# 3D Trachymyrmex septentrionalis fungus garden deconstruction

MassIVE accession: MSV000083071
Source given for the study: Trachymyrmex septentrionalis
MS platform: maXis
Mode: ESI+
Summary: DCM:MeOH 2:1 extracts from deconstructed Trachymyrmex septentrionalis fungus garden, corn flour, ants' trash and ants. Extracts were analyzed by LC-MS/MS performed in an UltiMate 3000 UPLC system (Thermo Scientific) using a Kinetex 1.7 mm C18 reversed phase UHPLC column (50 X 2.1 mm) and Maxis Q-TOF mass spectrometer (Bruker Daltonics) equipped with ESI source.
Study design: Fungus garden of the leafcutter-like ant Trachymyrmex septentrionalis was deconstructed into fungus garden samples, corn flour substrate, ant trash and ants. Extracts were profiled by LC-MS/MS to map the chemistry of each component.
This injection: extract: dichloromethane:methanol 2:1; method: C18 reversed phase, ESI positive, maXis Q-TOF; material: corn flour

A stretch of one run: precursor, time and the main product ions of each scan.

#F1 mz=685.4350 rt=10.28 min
strong (>30%): 685.435

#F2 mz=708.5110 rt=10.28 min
strong (>30%): 495.265 551.328 552.330 607.391 608.394 663.453
medium (5-30%): 439.202 496.269 497.270 553.335 609.398 664.456
weak (<5%): 440.206

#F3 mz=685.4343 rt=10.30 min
strong (>30%): 685.435

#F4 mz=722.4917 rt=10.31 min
strong (>30%): 685.433
medium (5-30%): 439.203 495.263 496.268 551.327 552.329 607.388 608.392 663.451 686.437
weak (<5%): 664.456

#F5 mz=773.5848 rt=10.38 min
strong (>30%): 219.174 773.588
medium (5-30%): 109.078 111.092 220.178 607.390 685.422
weak (<5%): 110.069 249.128 509.331 551.318 686.427

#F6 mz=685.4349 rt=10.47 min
strong (>30%): 615.497 685.436
medium (5-30%): 616.494
weak (<5%): 301.213 617.502

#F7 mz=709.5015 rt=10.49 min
strong (>30%): 551.326 641.509 642.513
medium (5-30%): 439.200 495.264 496.274 552.331 607.393 608.399 643.514 663.454 664.456
weak (<5%): 300.331

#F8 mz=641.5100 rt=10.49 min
strong (>30%): 641.511
medium (5-30%): 327.334
weak (<5%): 124.086 149.113 191.176 275.170 310.306 311.294 529.493 583.448 594.593 639.534

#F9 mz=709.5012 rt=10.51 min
strong (>30%): 495.266 551.326 607.389 641.510 642.514
medium (5-30%): 439.203 496.268 552.332 608.396 643.517 663.451 664.456

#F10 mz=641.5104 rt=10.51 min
strong (>30%): 641.512
medium (5-30%): 357.389 638.638
weak (<5%): 123.044 133.978 155.155 170.021 209.078 221.081 231.178 261.257 275.125 311.288 520.591 539.428 639.376 639.572

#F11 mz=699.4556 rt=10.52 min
strong (>30%): 699.449
medium (5-30%): 159.088 167.052 171.156 173.078 337.301 363.084 511.248 641.517 642.530 697.606

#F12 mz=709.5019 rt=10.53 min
strong (>30%): 495.263 551.325 607.391 641.514 642.517 663.450
medium (5-30%): 219.177 300.323 439.206 496.267 552.326 553.335 608.393 609.387 643.514 664.455
weak (<5%): 552.260 665.441 707.468

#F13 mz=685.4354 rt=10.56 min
strong (>30%): 615.494 685.436
medium (5-30%): 616.497 617.502
weak (<5%): 323.140

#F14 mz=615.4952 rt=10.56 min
strong (>30%): 615.492
medium (5-30%): 163.148 303.228 313.277 337.274 613.531 613.584
weak (<5%): 101.074 123.036 175.153 193.081 196.135 245.230 279.056 332.066 335.255 335.294 406.346 550.434 576.432 612.528

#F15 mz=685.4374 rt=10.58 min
strong (>30%): 615.496 685.437
medium (5-30%): 616.506
weak (<5%): 337.280 617.487

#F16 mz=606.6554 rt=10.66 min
strong (>30%): 606.655
medium (5-30%): 169.087 223.101 268.264 282.314 284.326 296.329 297.335 322.305 326.376 328.356 338.376 340.392 352.390 564.420 565.445 580.372 603.543 604.681
weak (<5%): 151.150 250.254 266.274 323.352 538.448 583.434 590.651

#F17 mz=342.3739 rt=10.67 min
strong (>30%): 272.295 340.393
medium (5-30%): 207.030 212.239 217.038 220.114 225.111 226.254 229.089 229.161 254.284 255.293 272.249 272.333 273.294 282.329 284.189 310.358 342.370

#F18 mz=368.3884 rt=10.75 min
strong (>30%): 191.068 198.231 217.070 225.110 239.255 278.289 280.293 298.318 366.412

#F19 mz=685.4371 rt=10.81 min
strong (>30%): 685.438
medium (5-30%): 301.222 323.143 505.343 683.415 683.579
weak (<5%): 147.116 153.977 311.281 368.142 385.189 506.336 621.494 627.361

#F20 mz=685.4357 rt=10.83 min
strong (>30%): 685.430
medium (5-30%): 217.059 323.134 505.338 683.543 683.599
weak (<5%): 135.123 193.130 222.071 311.296 357.163

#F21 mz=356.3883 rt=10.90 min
strong (>30%): 354.409
medium (5-30%): 300.327 310.349 356.387

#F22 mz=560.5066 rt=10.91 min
strong (>30%): 282.284 308.294 560.506
medium (5-30%): 235.241 237.112 255.048 263.287 270.300 280.260 309.293 314.217 340.397 343.216 503.290 513.374 515.428 517.444 519.460 527.385 558.479 558.510

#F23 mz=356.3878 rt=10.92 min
strong (>30%): 354.410
medium (5-30%): 300.325 301.332 310.342
weak (<5%): 268.303 311.350

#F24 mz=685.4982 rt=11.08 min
strong (>30%): 617.511 618.514
medium (5-30%): 619.514

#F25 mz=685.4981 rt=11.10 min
strong (>30%): 617.508 618.515
medium (5-30%): 323.147 505.340 619.517
weak (<5%): 620.502

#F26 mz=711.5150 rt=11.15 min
strong (>30%): 643.527 644.532
medium (5-30%): 645.528
weak (<5%): 327.226

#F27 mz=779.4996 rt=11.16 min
strong (>30%): 643.524 644.526
medium (5-30%): 97.098 301.152 336.366 645.530 698.949
weak (<5%): 197.107 510.429 552.371

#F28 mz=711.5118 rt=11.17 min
strong (>30%): 643.528 644.529
medium (5-30%): 219.171 645.522
weak (<5%): 300.315

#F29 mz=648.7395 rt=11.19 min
strong (>30%): 648.738
medium (5-30%): 239.235 646.722
weak (<5%): 123.083 131.087 181.121 284.196 295.111 329.356 340.390 499.405 565.623 592.686 602.230 607.455

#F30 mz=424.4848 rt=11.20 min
strong (>30%): 424.486
medium (5-30%): 282.317 284.330 335.178 338.378 365.201 422.414 422.476
weak (<5%): 95.088 200.222 213.037 247.169 283.314 300.983 405.176
